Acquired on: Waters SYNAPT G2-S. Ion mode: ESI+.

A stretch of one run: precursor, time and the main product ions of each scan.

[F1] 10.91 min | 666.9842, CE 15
90.976 33
115.114 38
189.941 35
231.024 46
232.759 22
244.919 30
311.080 33
366.939 56
389.236 41
392.018 27
394.056 25
404.124 100
472.976 80
473.930 30
557.939 44
621.264 38
631.584 37
644.363 48

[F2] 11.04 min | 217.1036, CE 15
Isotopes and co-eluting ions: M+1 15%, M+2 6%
116.057 69
142.056 45
143.074 93
144.080 45
148.085 62
160.087 79
160.112 62
161.070 76
161.084 55
161.107 98
175.133 76
179.159 57
188.124 71
189.103 50
189.987 64
191.150 50
200.128 100
201.107 62

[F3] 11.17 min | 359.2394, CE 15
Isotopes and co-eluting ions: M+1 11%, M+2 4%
79.891 2
91.054 2
105.035 3
144.102 3
170.943 2
174.127 6
241.047 5
256.062 3
271.139 2
288.198 3
304.146 2
307.154 8
313.072 4
320.150 3
359.237 100

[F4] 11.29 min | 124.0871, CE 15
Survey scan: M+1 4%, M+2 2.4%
83.061 29
84.063 35
124.089 100

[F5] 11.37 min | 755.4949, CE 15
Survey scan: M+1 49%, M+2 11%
146.980 4
146.985 2
184.075 2
221.085 2
281.046 4
320.357 2
341.021 5
492.717 3
504.101 3
609.517 7
610.513 2
623.897 2
631.500 24
631.514 11
632.509 13
633.514 3
689.069 3
755.494 100

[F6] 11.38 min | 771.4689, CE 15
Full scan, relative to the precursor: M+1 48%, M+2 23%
181.044 5
184.075 4
224.032 8
321.056 4
385.270 11
385.276 4
385.839 6
458.049 9
502.243 4
565.438 5
587.011 4
595.246 5
601.501 5
614.660 5
638.140 9
667.092 8
728.853 4
771.469 100

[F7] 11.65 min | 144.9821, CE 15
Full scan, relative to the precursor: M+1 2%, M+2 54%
67.032 90
103.956 98
105.952 31
119.069 51
121.965 39
131.069 47
131.073 17
132.079 100
143.071 31

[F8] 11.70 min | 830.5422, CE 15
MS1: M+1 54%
365.889 4
467.933 4
515.108 5
545.208 3
572.836 5
614.301 5
646.521 3
648.462 4
701.434 6
764.875 4
770.511 4
771.466 59
771.482 22
772.471 38
773.460 8
773.474 18
774.479 7
830.545 100

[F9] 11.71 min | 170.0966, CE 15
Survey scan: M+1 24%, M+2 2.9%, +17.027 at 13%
78.034 73
92.049 84
93.058 36
117.060 73
118.069 63
128.062 68
129.045 68
141.070 43
144.079 98
152.059 93
153.106 36
157.088 91
167.074 57
167.886 52
168.077 43
170.100 100

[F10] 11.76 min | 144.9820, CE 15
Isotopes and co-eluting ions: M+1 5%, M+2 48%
92.049 84
104.090 42
105.955 100
117.058 39
120.081 39
130.063 42
131.069 95

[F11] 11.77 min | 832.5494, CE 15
86.097 34
174.934 35
184.075 38
281.047 30
489.459 43
490.673 49
615.752 36
700.449 29
758.407 56
771.456 93
772.466 79
773.463 83
773.482 100
774.485 92
775.484 35
810.344 28
832.542 50
832.562 71

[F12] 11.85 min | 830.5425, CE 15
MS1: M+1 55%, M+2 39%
230.815 7
302.927 11
551.223 6
591.897 8
609.526 8
610.519 8
694.657 6
712.550 8
720.177 12
725.534 8
737.818 7
744.087 8
771.468 85
772.460 21
772.474 54
773.476 15
784.820 9
830.539 100
